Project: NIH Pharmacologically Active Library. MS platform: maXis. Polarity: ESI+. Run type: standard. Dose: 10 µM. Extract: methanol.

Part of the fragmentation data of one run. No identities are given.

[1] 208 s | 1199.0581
[251.871 289]
[277.137 289]
[278.037 999]
[279.026 370]
[279.038 244]
[279.153 377]
[280.031 903]
[300.008 229]
[377.901 237]
[653.381 333]
[756.740 215]
[803.787 229]
[884.327 333]
[885.730 200]
[896.616 229]
[901.994 259]
[944.002 481]
[945.023 252]
[945.302 229]
[952.851 326]
[1046.505 244]
[1143.801 244]

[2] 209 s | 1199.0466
[133.980 134]
[277.139 170]
[278.041 999]
[279.036 174]
[279.250 134]
[280.040 553]
[281.046 268]
[298.053 178]
[301.070 138]
[329.239 143]
[574.623 138]
[585.211 183]
[716.008 138]
[744.715 152]
[745.394 245]
[806.645 143]
[831.773 161]
[846.626 147]
[862.299 156]
[943.987 272]
[945.004 223]
[1022.377 165]

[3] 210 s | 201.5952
[52.975 531]
[92.011 723]
[110.093 446]
[122.061 489]
[127.012 468]
[140.957 521]
[141.008 446]
[142.049 468]
[147.091 595]
[158.964 563]
[160.043 617]
[163.055 595]
[164.052 478]
[165.046 489]
[166.031 468]
[167.039 489]
[171.793 446]
[178.027 627]
[185.044 446]
[189.052 999]
[192.010 574]
[198.798 446]

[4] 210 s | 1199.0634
[107.968 149]
[136.936 145]
[229.023 149]
[231.036 149]
[261.082 165]
[274.804 145]
[278.039 999]
[279.049 129]
[280.038 560]
[281.036 145]
[300.028 161]
[356.101 193]
[568.712 161]
[568.788 133]
[635.404 189]
[686.441 197]
[802.777 153]
[802.980 145]
[832.743 133]
[837.822 169]
[944.001 342]
[1123.095 185]

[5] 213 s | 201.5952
[98.097 356]
[107.032 266]
[110.011 227]
[110.095 999]
[121.031 724]
[122.039 532]
[136.054 377]
[148.052 236]
[149.053 236]
[151.030 227]
[164.059 309]
[164.990 232]
[165.018 330]
[168.072 253]
[176.041 334]
[177.020 394]
[190.026 287]

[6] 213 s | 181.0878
[98.984 735]
[100.853 188]
[109.109 170]
[114.965 603]
[118.917 584]
[152.057 811]
[178.058 773]
[178.077 999]
[179.077 622]

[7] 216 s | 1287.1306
[62.055 76]
[105.908 95]
[212.094 100]
[213.101 95]
[282.034 100]
[305.953 131]
[324.794 128]
[344.127 109]
[366.115 999]
[367.120 209]
[368.126 90]
[602.991 81]
[682.968 100]
[685.461 114]
[687.020 83]
[780.917 78]
[833.071 109]
[878.141 102]
[944.049 109]
[1109.542 90]
[1135.027 78]
[1276.769 90]

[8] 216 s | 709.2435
[133.079 308]
[133.952 210]
[158.964 228]
[188.931 284]
[211.790 234]
[234.075 401]
[334.118 321]
[353.982 191]
[357.097 253]
[364.990 197]
[366.113 999]
[367.121 247]
[387.966 210]
[419.967 240]
[485.478 240]
[487.023 222]
[488.143 290]
[491.827 228]
[508.124 284]
[532.204 222]
[553.466 185]
[600.091 210]

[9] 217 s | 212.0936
[72.015 207]
[117.054 155]
[119.069 333]
[141.042 178]
[143.056 229]
[168.047 244]
[184.060 340]
[185.077 318]
[195.064 340]
[212.092 999]

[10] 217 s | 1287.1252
[102.941 218]
[118.020 213]
[132.984 240]
[175.030 175]
[217.071 186]
[227.132 311]
[234.071 273]
[272.786 175]
[318.242 202]
[365.660 186]
[366.059 251]
[366.118 999]
[367.114 393]
[367.199 180]
[431.111 169]
[618.540 202]
[717.783 180]
[781.741 240]
[788.830 197]
[801.707 164]
[817.006 191]
[1158.470 202]

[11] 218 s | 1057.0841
[107.964 244]
[136.074 999]
[140.068 283]
[155.096 205]
[307.242 260]
[421.241 205]
[570.708 220]
[693.909 283]
[695.079 291]
[700.937 338]
[705.841 307]
[762.731 228]
[763.325 228]
[768.575 236]
[815.579 197]
[818.692 189]
[851.789 378]
[890.661 393]
[943.968 716]
[944.001 708]
[950.212 354]
[1030.567 244]

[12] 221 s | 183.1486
[97.976 318]
[98.981 999]
[118.911 295]
[128.050 250]
[138.958 250]
[149.995 333]
[158.909 310]
[164.150 242]
[174.975 182]
[180.949 265]

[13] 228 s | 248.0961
[117.040 395]
[118.035 459]
[118.061 330]
[128.039 354]
[136.069 411]
[136.959 314]
[137.023 354]
[137.961 330]
[146.835 314]
[154.083 370]
[163.020 435]
[172.064 362]
[187.794 362]
[191.010 354]
[207.080 314]
[208.052 370]
[213.054 822]
[214.066 564]
[223.063 395]
[241.050 362]
[242.066 387]
[243.069 999]

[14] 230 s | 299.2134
[77.044 509]
[102.094 567]
[119.086 615]
[154.081 365]
[161.855 432]
[166.071 355]
[170.091 336]
[177.962 528]
[181.101 442]
[182.096 384]
[184.122 384]
[185.115 500]
[185.998 327]
[198.129 423]
[210.125 490]
[212.097 355]
[212.145 903]
[218.243 307]
[224.056 442]
[225.145 451]
[254.186 999]
[255.030 384]

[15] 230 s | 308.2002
[105.068 196]
[107.048 245]
[123.112 288]
[132.082 374]
[161.104 227]
[168.080 110]
[182.070 104]
[182.161 104]
[197.112 270]
[210.003 196]
[210.126 999]
[210.194 43]
[211.123 245]
[211.909 264]
[219.889 227]
[237.148 190]
[245.100 141]
[252.051 202]
[257.174 153]
[283.835 245]
[294.913 251]

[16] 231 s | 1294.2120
[205.945 120]
[215.070 109]
[256.083 95]
[283.832 95]
[359.958 87]
[361.867 104]
[373.197 336]
[391.212 131]
[588.973 115]
[635.083 87]
[661.767 101]
[695.787 123]
[716.728 101]
[869.721 87]
[889.977 120]
[905.621 112]
[943.150 115]
[943.992 999]
[945.003 230]
[945.126 84]
[945.940 109]
[1218.172 109]

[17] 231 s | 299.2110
[109.022 174]
[139.997 166]
[158.109 201]
[169.085 276]
[173.131 166]
[181.059 189]
[183.098 182]
[184.112 454]
[185.118 999]
[195.106 163]
[196.121 291]
[198.125 288]
[199.130 212]
[210.141 163]
[212.109 212]
[212.141 314]
[226.161 185]
[228.105 178]
[254.181 166]
[254.201 193]
[255.196 170]
[299.208 965]

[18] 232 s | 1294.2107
[261.150 87]
[372.059 87]
[372.431 77]
[373.196 254]
[374.209 75]
[391.223 81]
[458.199 74]
[502.762 79]
[609.307 103]
[653.722 93]
[807.154 93]
[845.671 101]
[865.687 81]
[886.442 89]
[890.939 83]
[940.761 101]
[943.997 999]
[944.146 81]
[944.996 225]
[946.009 105]
[965.673 91]
[981.466 93]

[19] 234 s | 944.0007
[135.005 651]
[165.010 500]
[222.141 545]
[245.106 681]
[373.201 621]
[373.242 500]
[395.212 591]
[418.149 515]
[427.201 772]
[444.889 515]
[482.106 500]
[510.769 530]
[526.726 575]
[635.077 727]
[712.385 742]
[742.565 545]
[786.807 575]
[793.285 515]
[841.294 621]
[871.999 696]
[943.996 621]
[944.008 999]

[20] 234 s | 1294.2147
[107.968 98]
[184.119 138]
[217.077 105]
[286.036 90]
[373.197 484]
[374.205 118]
[391.201 146]
[446.810 90]
[469.839 88]
[504.840 93]
[530.387 110]
[643.774 105]
[670.447 98]
[723.050 115]
[823.349 85]
[846.671 90]
[854.770 100]
[864.012 85]
[943.988 999]
[944.994 402]
[945.989 196]
[946.067 85]

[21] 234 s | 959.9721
[60.019 450]
[116.020 362]
[202.217 351]
[264.159 417]
[295.929 483]
[301.965 362]
[354.881 406]
[373.187 999]
[374.188 373]
[388.322 362]
[423.212 439]
[477.024 406]
[486.842 406]
[502.812 373]
[510.194 538]
[534.088 329]
[561.152 527]
[563.814 549]
[595.098 373]
[685.409 362]
[695.235 428]
[755.179 373]

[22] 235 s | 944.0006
[125.061 311]
[133.985 386]
[150.949 283]
[247.083 358]
[276.940 386]
[285.942 490]
[373.182 999]
[400.843 462]
[410.876 405]
[418.846 368]
[464.869 283]
[506.039 443]
[510.792 339]
[514.718 320]
[540.829 320]
[556.118 339]
[658.907 330]
[685.919 311]
[753.321 386]
[858.697 283]
[919.394 273]
[944.002 434]

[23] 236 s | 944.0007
[156.945 324]
[187.200 248]
[192.949 384]
[267.971 256]
[303.063 418]
[373.200 837]
[374.192 512]
[523.843 316]
[538.846 384]
[557.753 324]
[574.570 282]
[611.466 324]
[626.365 273]
[695.361 265]
[698.298 299]
[709.674 307]
[715.593 384]
[824.561 265]
[835.594 256]
[877.050 282]
[892.609 376]
[943.992 999]

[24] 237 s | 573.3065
[116.883 185]
[119.950 230]
[133.092 264]
[182.091 230]
[184.998 174]
[204.098 219]
[221.074 331]
[222.144 999]
[223.091 853]
[224.083 241]
[224.102 247]
[225.841 196]
[240.143 185]
[327.158 185]
[373.193 258]
[390.156 174]
[418.190 208]
[421.188 275]
[464.943 348]
[478.138 241]
[487.101 213]
[539.738 225]

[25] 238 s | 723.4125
[162.058 69]
[214.078 57]
[224.112 71]
[226.775 69]
[257.142 66]
[259.022 60]
[270.964 60]
[285.188 66]
[298.187 65]
[306.005 56]
[357.131 59]
[361.280 57]
[373.197 999]
[374.205 185]
[375.201 71]
[382.870 56]
[391.203 115]
[392.202 69]
[423.155 62]
[490.666 59]
[575.181 69]
[622.560 56]

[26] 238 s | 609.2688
[120.072 158]
[133.085 137]
[163.190 172]
[187.077 133]
[197.970 147]
[223.097 241]
[234.047 119]
[255.154 122]
[256.925 129]
[259.055 999]
[277.066 158]
[281.059 122]
[285.138 190]
[357.669 187]
[380.168 144]
[381.687 165]
[384.102 165]
[417.137 137]
[429.273 144]
[431.160 176]
[434.148 158]
[442.131 133]

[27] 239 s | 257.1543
[105.064 376]
[134.980 465]
[141.066 445]
[153.020 425]
[156.024 425]
[158.114 524]
[159.082 534]
[161.092 435]
[162.989 415]
[166.081 415]
[169.103 999]
[170.938 386]
[172.077 465]
[181.096 386]
[183.116 386]
[191.106 406]
[195.086 524]
[198.919 475]
[201.092 415]
[211.152 415]
[228.138 396]
[234.934 435]

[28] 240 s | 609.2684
[81.979 173]
[194.087 183]
[241.057 159]
[258.119 230]
[259.055 999]
[259.137 202]
[260.059 269]
[260.112 202]
[261.064 250]
[262.135 207]
[277.059 187]
[308.083 245]
[338.125 211]
[341.235 135]
[359.814 245]
[382.975 173]
[392.113 168]
[400.099 178]
[448.950 192]
[460.917 230]
[492.211 139]
[529.150 159]

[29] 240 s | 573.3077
[156.940 183]
[165.057 140]
[165.154 111]
[202.036 122]
[206.045 125]
[222.140 383]
[223.092 999]
[224.071 311]
[224.099 279]
[230.059 132]
[249.117 179]
[258.071 165]
[259.121 140]
[265.105 147]
[273.019 150]
[304.881 132]
[307.884 115]
[310.871 150]
[362.894 140]
[436.957 122]
[438.127 122]
[496.326 168]

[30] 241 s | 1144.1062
[185.871 272]
[191.134 320]
[221.113 240]
[223.093 999]
[224.094 280]
[225.754 480]
[294.920 264]
[381.279 232]
[419.824 376]
[530.892 248]
[720.756 280]
[755.831 256]
[779.822 280]
[791.196 240]
[807.170 272]
[847.732 248]
[864.680 232]
[943.985 448]
[944.140 232]
[944.984 296]
[957.790 248]
[1138.832 264]

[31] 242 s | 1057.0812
[136.072 524]
[231.057 183]
[259.063 292]
[262.890 213]
[329.250 244]
[393.845 219]
[583.834 299]
[605.589 207]
[638.730 256]
[663.647 219]
[728.240 177]
[749.660 189]
[753.092 219]
[844.721 201]
[864.071 201]
[943.990 999]
[944.103 231]
[944.994 189]
[945.064 152]
[945.933 146]
[946.049 177]
[1013.956 165]

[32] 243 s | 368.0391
[101.019 51]
[113.010 241]
[118.969 292]
[132.876 174]
[141.007 999]
[143.002 264]
[182.027 152]
[184.098 62]
[202.103 236]
[206.871 67]
[238.136 196]
[256.140 202]
[259.102 230]
[262.828 270]
[278.977 225]
[294.036 208]
[298.066 163]
[299.088 168]
[321.220 225]

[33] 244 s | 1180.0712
[182.070 106]
[259.006 103]
[259.056 999]
[260.053 103]
[260.061 123]
[270.971 144]
[277.071 152]
[296.889 123]
[318.860 123]
[600.857 126]
[623.828 100]
[682.817 115]
[689.595 144]
[716.866 121]
[755.552 141]
[811.112 109]
[858.628 135]
[943.962 178]
[944.002 362]
[945.042 152]
[945.987 155]
[1014.679 112]

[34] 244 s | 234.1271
[124.110 318]
[133.900 308]
[142.126 364]
[142.135 551]
[142.966 476]
[149.024 999]
[149.953 121]
[188.911 364]
[193.043 345]
[216.942 430]

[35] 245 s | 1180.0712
[85.911 136]
[107.971 94]
[132.982 96]
[185.800 94]
[212.077 94]
[259.057 999]
[260.062 129]
[277.069 89]
[300.077 99]
[300.166 87]
[410.211 87]
[646.263 124]
[682.781 99]
[764.651 89]
[811.707 92]
[877.764 87]
[886.152 104]
[943.899 114]
[943.993 791]
[945.024 126]
[945.958 92]
[1017.522 89]

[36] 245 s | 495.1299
[206.085 227]
[233.080 253]
[233.247 389]
[243.138 331]
[259.055 999]
[260.072 415]
[261.063 221]
[264.131 272]
[267.965 201]
[277.073 311]
[277.928 214]
[279.047 201]
[304.875 253]
[305.173 201]
[306.169 253]
[308.199 208]
[317.057 305]
[345.880 376]
[381.194 292]
[391.900 344]
[408.001 208]
[413.248 279]

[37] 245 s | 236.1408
[93.032 259]
[107.085 228]
[121.025 218]
[123.119 167]
[124.110 264]
[131.942 284]
[132.939 320]
[136.050 999]
[138.052 188]
[140.818 127]
[142.121 456]
[143.127 370]
[144.123 254]
[149.016 228]
[150.959 188]
[155.076 279]
[158.152 203]
[162.989 147]
[191.156 167]
[198.933 264]
[209.096 188]
[216.936 101]

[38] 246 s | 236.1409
[65.092 108]
[76.074 111]
[85.036 118]
[85.877 128]
[88.998 175]
[97.989 121]
[98.098 135]
[99.080 141]
[107.080 172]
[112.069 98]
[123.108 148]
[124.094 148]
[124.110 303]
[131.086 178]
[136.054 235]
[136.971 155]
[142.120 999]
[143.125 71]
[150.979 131]
[162.068 108]
[176.926 161]
[179.114 87]

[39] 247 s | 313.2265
[98.096 333]
[106.980 385]
[123.079 370]
[143.106 459]
[145.073 377]
[154.027 303]
[165.067 333]
[167.083 873]
[168.090 451]
[185.120 873]
[186.093 340]
[195.083 326]
[197.082 400]
[198.124 584]
[212.142 311]
[267.125 392]
[268.203 326]
[269.211 377]
[286.888 333]
[294.900 311]
[296.190 414]
[313.226 999]

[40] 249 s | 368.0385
[112.111 78]
[141.010 999]
[142.012 74]
[142.899 65]
[143.008 78]
[143.094 94]
[144.010 78]
[145.048 79]
[157.038 81]
[198.022 94]
[218.013 79]
[220.002 65]
[226.074 83]
[226.146 79]
[242.031 79]
[244.110 65]
[279.067 79]
[298.070 101]
[299.074 83]
[299.198 70]
[323.031 76]
[333.369 101]

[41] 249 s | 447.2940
[116.116 546]
[128.102 640]
[135.978 577]
[183.105 609]
[184.108 687]
[201.103 655]
[215.125 733]
[231.872 671]
[232.075 343]
[236.232 375]
[238.274 109]
[238.963 671]
[288.932 203]
[323.225 484]
[331.214 702]
[348.971 484]
[350.121 546]
[359.848 811]
[367.119 999]

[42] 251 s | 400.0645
[125.014 176]
[130.065 172]
[135.040 334]
[141.011 999]
[148.184 133]
[168.991 164]
[178.058 125]
[192.068 125]
[198.016 148]
[203.063 180]
[217.042 194]
[219.060 196]
[246.073 162]
[247.077 125]
[260.056 148]
[260.082 168]
[261.097 154]
[281.004 415]
[295.015 158]
[308.986 125]
[323.018 231]
[369.013 166]

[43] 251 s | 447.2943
[92.895 221]
[99.042 148]
[123.112 209]
[135.005 248]
[171.095 91]
[195.849 70]
[215.119 43]
[224.903 117]
[232.136 209]
[235.945 195]
[245.137 256]
[257.071 191]
[266.822 174]
[301.869 117]
[321.845 230]
[332.882 113]
[359.244 182]
[368.810 122]
[371.264 82]
[387.476 195]
[405.031 148]
[447.289 999]

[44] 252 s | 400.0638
[98.007 123]
[125.017 348]
[141.011 999]
[141.151 151]
[168.998 133]
[173.035 151]
[173.887 128]
[181.863 140]
[183.016 135]
[184.016 156]
[184.960 133]
[184.987 393]
[216.029 146]
[217.037 309]
[217.068 130]
[231.053 184]
[247.099 148]
[261.098 181]
[281.000 258]
[308.923 151]
[323.016 294]
[384.192 184]

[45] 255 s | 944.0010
[207.006 999]
[324.134 758]
[329.246 777]
[345.225 925]
[360.906 907]
[363.164 518]
[418.793 703]
[424.470 925]
[425.200 500]
[426.823 740]
[490.953 666]
[507.491 943]
[512.945 536]
[600.769 888]
[625.827 758]
[693.898 555]
[705.919 518]
[735.682 592]
[765.619 907]
[780.561 592]
[800.151 555]
[830.327 666]

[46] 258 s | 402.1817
[44.961 500]
[100.955 418]
[119.089 436]
[143.092 436]
[153.065 536]
[155.009 518]
[160.872 445]
[163.071 536]
[184.130 445]
[195.025 481]
[203.056 745]
[204.044 436]
[242.096 509]
[244.203 445]
[247.966 545]
[261.097 818]
[265.053 472]
[276.089 509]
[295.207 436]
[296.162 427]
[358.179 518]
[384.166 999]

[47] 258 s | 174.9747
[49.924 241]
[99.135 55]
[104.046 230]
[111.127 483]
[118.943 472]
[125.962 461]
[134.933 417]
[136.984 263]
[138.952 999]
[157.977 406]
[166.050 395]
[173.034 439]

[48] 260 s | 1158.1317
[91.059 149]
[114.090 191]
[171.016 149]
[227.132 179]
[232.278 137]
[237.107 999]
[238.114 172]
[241.066 141]
[241.122 126]
[259.057 145]
[331.192 153]
[383.026 111]
[511.855 122]
[635.660 130]
[671.758 141]
[791.191 137]
[792.843 137]
[897.880 137]
[934.684 160]
[943.987 175]
[944.010 130]
[989.520 175]

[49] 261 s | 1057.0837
[136.068 877]
[179.023 544]
[184.170 477]
[195.039 433]
[261.105 355]
[451.475 477]
[481.355 300]
[583.810 377]
[600.764 366]
[655.891 488]
[664.996 322]
[675.151 311]
[715.278 355]
[794.110 422]
[796.580 300]
[844.791 355]
[862.527 344]
[903.668 466]
[929.173 411]
[943.999 999]
[945.005 400]
[946.324 300]

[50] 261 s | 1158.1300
[82.060 142]
[158.966 150]
[201.050 128]
[237.106 999]
[238.112 220]
[241.072 98]
[290.127 109]
[481.941 84]
[567.531 95]
[571.611 95]
[576.657 101]
[583.406 112]
[690.902 109]
[758.717 82]
[776.180 93]
[789.931 106]
[825.842 101]
[906.117 139]
[943.989 264]
[944.042 93]
[978.830 103]
[1053.838 109]

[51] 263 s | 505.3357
[133.067 77]
[146.994 77]
[149.053 81]
[218.949 101]
[266.104 79]
[272.102 83]
[274.243 81]
[289.717 72]
[290.737 94]
[303.975 76]
[319.179 117]
[329.203 94]
[331.206 90]
[363.899 77]
[370.969 106]
[376.853 72]
[381.151 70]
[392.834 88]
[437.198 77]
[440.467 90]
[477.820 101]
[505.330 999]

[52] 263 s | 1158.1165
[92.981 152]
[114.083 80]
[236.165 112]
[237.107 999]
[238.108 162]
[239.093 169]
[241.070 110]
[446.124 100]
[484.386 85]
[655.957 92]
[786.595 95]
[799.346 90]
[857.035 112]
[859.251 125]
[936.224 115]
[944.000 297]
[945.000 157]
[946.949 110]
[950.560 137]
[953.686 87]
[1000.696 97]
[1014.735 87]

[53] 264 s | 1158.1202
[123.090 93]
[129.054 113]
[131.917 78]
[167.101 82]
[231.908 76]
[233.107 82]
[237.001 100]
[237.108 999]
[238.109 97]
[241.109 72]
[255.117 71]
[597.714 97]
[604.815 82]
[679.689 76]
[737.238 93]
[744.269 71]
[768.751 78]
[857.240 78]
[943.980 82]
[944.024 149]
[944.629 78]
[945.019 91]

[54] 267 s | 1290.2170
[236.961 279]
[250.174 279]
[277.182 262]
[369.188 330]
[583.839 254]
[718.609 271]
[737.686 330]
[770.180 423]
[803.346 356]
[803.736 288]
[807.543 322]
[889.199 339]
[943.461 245]
[943.989 999]
[944.121 330]
[944.964 322]
[945.005 381]
[945.975 271]
[1020.227 406]
[1083.390 279]
[1118.737 364]
[1168.414 542]

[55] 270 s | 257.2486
[65.888 338]
[80.869 433]
[88.124 338]
[99.017 496]
[117.002 448]
[125.025 346]
[127.059 370]
[132.098 409]
[165.097 456]
[171.110 456]
[172.104 385]
[178.075 535]
[198.049 503]
[198.095 425]
[199.051 401]
[199.920 378]
[208.052 433]
[209.037 999]
[210.051 826]
[210.127 378]
[211.051 362]
[226.152 401]

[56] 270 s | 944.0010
[154.088 241]
[326.906 241]
[416.787 298]
[421.053 283]
[432.839 269]
[460.182 198]
[507.756 255]
[572.764 361]
[666.074 383]
[702.908 234]
[722.761 241]
[728.090 262]
[745.046 241]
[745.829 262]
[757.824 269]
[769.628 290]
[777.195 234]
[781.373 234]
[787.762 198]
[829.644 298]
[840.717 205]
[943.990 999]

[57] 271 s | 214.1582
[105.074 283]
[113.867 259]
[127.052 156]
[128.061 187]
[129.057 241]
[129.077 211]
[144.077 205]
[155.959 391]
[156.082 493]
[158.092 259]
[165.184 66]
[170.093 337]
[171.040 217]
[171.104 602]
[172.080 295]
[172.114 241]
[173.105 211]
[176.923 265]
[181.233 187]
[184.114 481]
[210.959 403]
[214.155 999]

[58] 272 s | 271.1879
[97.985 546]
[134.010 490]
[134.107 222]
[146.100 361]
[156.968 472]
[157.085 389]
[159.057 379]
[167.001 231]
[174.980 342]
[179.047 435]
[181.120 527]
[184.111 666]
[185.119 999]
[185.963 398]
[201.815 194]
[224.154 351]
[225.138 296]
[227.120 324]
[228.021 83]
[228.132 351]
[236.232 120]

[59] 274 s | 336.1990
[53.038 283]
[110.963 239]
[120.079 259]
[128.049 999]
[138.123 244]
[146.061 731]
[148.946 313]
[150.130 298]
[156.048 572]
[157.042 263]
[164.137 244]
[173.071 616]
[174.048 244]
[199.054 358]
[217.097 239]
[240.856 259]
[250.962 278]
[252.139 259]
[262.977 244]
[277.150 283]
[280.135 244]
[302.208 249]

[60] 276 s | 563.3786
[187.009 117]
[239.092 73]
[250.172 91]
[260.886 98]
[261.053 85]
[273.153 75]
[284.869 82]
[294.804 75]
[320.924 82]
[321.174 75]
[338.835 75]
[345.836 78]
[371.145 78]
[387.965 91]
[403.954 107]
[430.077 133]
[454.309 89]
[458.242 117]
[490.560 121]
[514.131 98]
[544.386 85]
[563.374 999]

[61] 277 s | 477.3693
[108.903 94]
[134.134 84]
[190.122 84]
[193.114 122]
[202.109 88]
[210.131 176]
[238.114 78]
[242.223 99]
[250.176 999]
[251.127 126]
[251.181 166]
[252.181 80]
[252.734 86]
[266.153 401]
[266.828 101]
[267.147 149]
[268.176 84]
[338.934 107]
[344.157 88]
[376.907 86]
[396.404 84]
[463.253 84]

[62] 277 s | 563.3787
[79.936 43]
[160.110 30]
[188.026 29]
[188.102 41]
[267.076 29]
[289.178 29]
[305.263 36]
[311.984 45]
[334.172 31]
[335.101 34]
[399.676 30]
[404.206 34]
[405.130 38]
[405.828 30]
[424.465 34]
[430.783 35]
[432.479 37]
[500.823 34]
[521.941 31]
[523.315 31]
[552.992 36]
[563.373 999]

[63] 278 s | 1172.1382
[109.869 84]
[197.957 94]
[218.078 99]
[228.096 123]
[240.035 99]
[250.177 195]
[251.124 999]
[252.125 195]
[253.139 84]
[335.206 101]
[563.852 104]
[572.977 92]
[677.086 133]
[688.768 101]
[781.350 97]
[811.604 87]
[820.952 116]
[830.751 87]
[840.647 82]
[862.129 89]
[890.909 84]
[944.531 84]
